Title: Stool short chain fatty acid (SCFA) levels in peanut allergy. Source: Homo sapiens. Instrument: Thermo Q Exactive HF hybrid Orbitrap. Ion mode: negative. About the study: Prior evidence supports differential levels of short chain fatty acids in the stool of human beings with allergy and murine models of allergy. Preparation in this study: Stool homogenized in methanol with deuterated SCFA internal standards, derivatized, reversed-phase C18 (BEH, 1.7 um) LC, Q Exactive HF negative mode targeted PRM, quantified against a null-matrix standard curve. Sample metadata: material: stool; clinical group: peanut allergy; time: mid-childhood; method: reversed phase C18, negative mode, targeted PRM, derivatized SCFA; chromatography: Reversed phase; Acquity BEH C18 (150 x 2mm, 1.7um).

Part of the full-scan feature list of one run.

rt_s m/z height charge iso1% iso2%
358 166.9426 7.2e3 - - -
358 152.9775 6.4e3 - - -
359 329.1025 9.3e3 - - -
359 353.8565 6.9e3 - - -
359 231.0285 6.8e3 - - -
359 323.1000 6.1e3 - - -
359 255.8577 7.3e3 - - -
359 173.9957 6.3e3 - - -
359 225.0616 6.2e3 - - -
359 202.9286 7.1e3 - - -
359 356.1216 6.3e3 - - -
359 184.8966 6.2e3 - - -
360 154.9228 2.4e4 - - -
360 272.9213 7.1e3 - - -
360 216.8687 6.3e3 - - -
360 170.9435 4.0e4 - - -
360 227.9981 7.2e3 - - -
360 214.0483 7.6e3 - - -
360 211.0030 6.8e3 - - -
360 257.9191 6.6e3 - - -
360 308.0891 1.1e4 - - -
360 174.9969 8.3e3 - - -
360 350.1110 6.4e3 - - -
361 360.1318 1.2e4 - - -
361 161.9021 6.2e3 - - -
361 265.1309 6.8e3 - - -
362 273.9235 6.6e3 - - -
362 260.0045 6.2e3 - - -
362 308.0527 1.8e4 - - -
363 249.9639 8.9e3 - - -
363 222.8990 6.6e3 - - -
363 341.0044 6.9e3 - - -
363 322.8871 9.2e3 - - -
363 276.9918 6.3e3 - - -
363 341.9059 6.1e3 - - -
364 307.1051 1.4e4 - - -
364 287.0887 6.0e3 - - -
364 240.9940 1.4e4 - - -
364 235.9903 2.5e4 - - -
364 207.9840 9.0e3 - - -
364 314.0820 8.0e3 - - -
364 320.9039 7.7e3 - - -
364 372.9031 6.1e3 - - -
365 177.8648 8.3e3 - - -
365 202.9286 7.0e3 - - -
365 326.9039 6.9e3 - - -
365 333.8985 9.1e3 - - -
365 267.0755 6.8e3 - - -
365 334.0661 3.2e4 - - -
365 302.0552 1.1e4 - - -
365 236.0015 8.2e3 - - -
365 366.0038 7.7e3 - - -
365 191.0192 7.4e3 - - -
366 418.1473 2.1e4 - - -
366 174.9970 8.6e3 - - -
366 207.8776 9.7e3 - - -
366 362.9413 6.2e3 - - -
366 301.9414 6.3e3 - - -
366 153.9959 1.4e4 - - -
366 174.8282 6.2e3 - - -
366 234.9531 6.2e3 - - -
367 389.1240 1.1e4 - - -
367 353.8570 7.2e3 - - -
367 179.0343 6.5e3 - - -
367 252.0991 3.4e4 - - -
368 159.9383 6.5e3 - - -
368 246.9363 6.3e3 - - -
368 324.0841 6.6e3 - - -
368 240.9108 6.3e3 - - -
369 421.2213 7.8e3 - - -
369 191.0192 7.4e3 - - -
369 231.0086 6.1e3 - - -
369 242.8746 6.5e3 - - -
369 247.9238 1.7e4 - - -
369 455.9795 7.0e3 - - -
369 327.8596 6.6e3 - - -
369 253.0306 6.2e3 - - -
370 236.0676 2.6e4 - - -
370 399.0102 6.0e3 - - -
370 235.8614 2.5e4 - - -
370 421.0107 2.4e4 - - -
370 393.1059 6.5e3 - - -
370 180.8123 6.1e3 - - -
370 419.0130 2.8e4 - - -
370 273.9235 6.9e3 - - -
370 236.9121 6.1e3 - - -
371 199.8045 3.4e4 - - -
371 211.0031 7.0e3 - - -
371 287.0887 6.3e3 - - -
371 318.0926 2.3e4 - - -
371 241.1022 2.0e4 - - -
371 259.0362 1.6e4 - - -
371 225.1072 9.1e3 - - -
371 217.0127 7.3e3 - - -
371 293.0452 9.0e3 - - -
371 236.7588 7.3e3 - - -
371 258.0654 6.2e3 - - -
371 325.0558 1.4e4 - - -
371 357.9544 6.8e3 - - -
371 353.8575 6.5e3 - - -
371 250.0471 6.4e3 - - -
372 320.0639 2.4e4 - - -
372 381.9334 9.7e3 - - -
372 383.9301 7.5e3 - - -
372 318.8752 6.8e3 - - -
372 191.0192 6.6e3 - - -
372 238.0831 2.2e4 - - -
372 235.8630 2.1e4 - - -
372 173.8285 3.1e4 - - -
372 311.0823 1.8e4 - - -
372 221.0241 7.2e3 - - -
372 196.8944 6.6e3 - - -
372 369.9060 6.3e3 - - -
372 219.0448 6.3e3 - - -
372 242.8746 6.1e3 - - -
373 418.1473 2.2e4 - - -
373 174.8283 7.4e3 - - -
373 347.0590 6.7e3 - - -
373 268.0942 1.5e4 - - -
374 235.9904 2.5e4 - - -
374 261.1346 1.2e4 - - -
374 228.9635 7.4e3 - - -
374 172.8314 7.0e3 - - -
374 353.8568 6.3e3 - - -
374 187.8938 6.1e3 - - -
375 236.0023 8.8e3 - - -
375 362.9414 6.5e3 - - -
375 166.9426 6.3e3 - - -
375 220.9877 6.8e3 - - -
376 291.1102 1.3e4 - - -
376 299.0556 6.2e3 - - -
376 309.0844 1.8e4 - - -
376 263.1502 1.3e4 - - -
376 234.9293 7.0e3 - - -
376 321.9119 6.8e3 - - -
376 235.8504 7.9e3 - - -
377 195.0019 7.1e3 - - -
377 159.8860 6.3e3 - - -
377 348.0840 1.2e4 - - -
377 174.9982 1.0e4 - - -
377 269.9262 6.4e3 - - -
377 302.0785 1.9e4 - - -
378 207.9841 8.9e3 - - -
378 288.9368 7.8e3 - - -
378 416.1316 1.6e4 - - -
378 323.1000 1.4e4 - - -
378 347.1372 8.6e3 - - -
378 164.0346 6.5e3 - - -
378 191.0193 7.6e3 - - -
378 383.9698 6.2e3 - - -
378 350.0746 1.3e4 - - -
378 320.1181 1.0e4 - - -
378 323.0555 8.8e3 - - -
378 246.9364 6.8e3 - - -
379 374.1474 6.7e3 - - -
379 252.0990 1.2e4 - - -
379 236.0016 7.7e3 - - -
379 343.1050 9.2e3 - - -
379 252.9942 6.5e3 - - -
379 326.9040 6.2e3 - - -
380 250.0470 9.9e3 - - -
380 163.0393 6.1e3 - - -
380 282.0734 1.9e4 - - -
380 174.9972 9.7e3 - - -
381 235.8618 2.4e4 - - -
381 174.9143 9.5e3 - - -
381 399.0103 6.3e3 - - -
381 278.0785 7.0e3 - - -
382 235.8505 7.0e3 - - -
382 196.0693 1.8e4 - - -
382 323.0139 6.6e3 - - -
382 229.9372 6.5e3 - - -
382 337.1158 6.5e3 - - -
382 279.0100 6.2e3 - - -
382 295.8820 8.1e3 - - -
383 236.9121 6.1e3 - - -
383 207.9841 9.2e3 - - -
383 209.9209 9.2e3 - - -
384 235.9905 2.5e4 - - -
384 236.0018 8.3e3 - - -
384 182.9767 6.7e3 - - -
384 195.9242 6.6e3 - - -
384 325.0980 6.9e3 - - -
384 252.0264 7.8e3 - - -
384 369.9059 6.0e3 - - -
384 196.9406 6.2e3 - - -
385 191.0192 7.4e3 - - -
385 184.8967 6.2e3 - - -
385 187.0065 6.2e3 - - -
385 326.9040 6.7e3 - - -
385 193.0502 6.5e3 - - -
386 317.8306 6.9e3 - - -
386 360.0455 6.6e3 - - -
387 235.8608 2.3e4 - - -
387 235.8502 7.3e3 - - -
387 209.9209 9.8e3 - - -
388 235.8630 2.0e4 - - -
388 429.8601 7.2e3 - - -
388 283.9543 6.3e3 - - -
388 183.0066 6.2e3 - - -
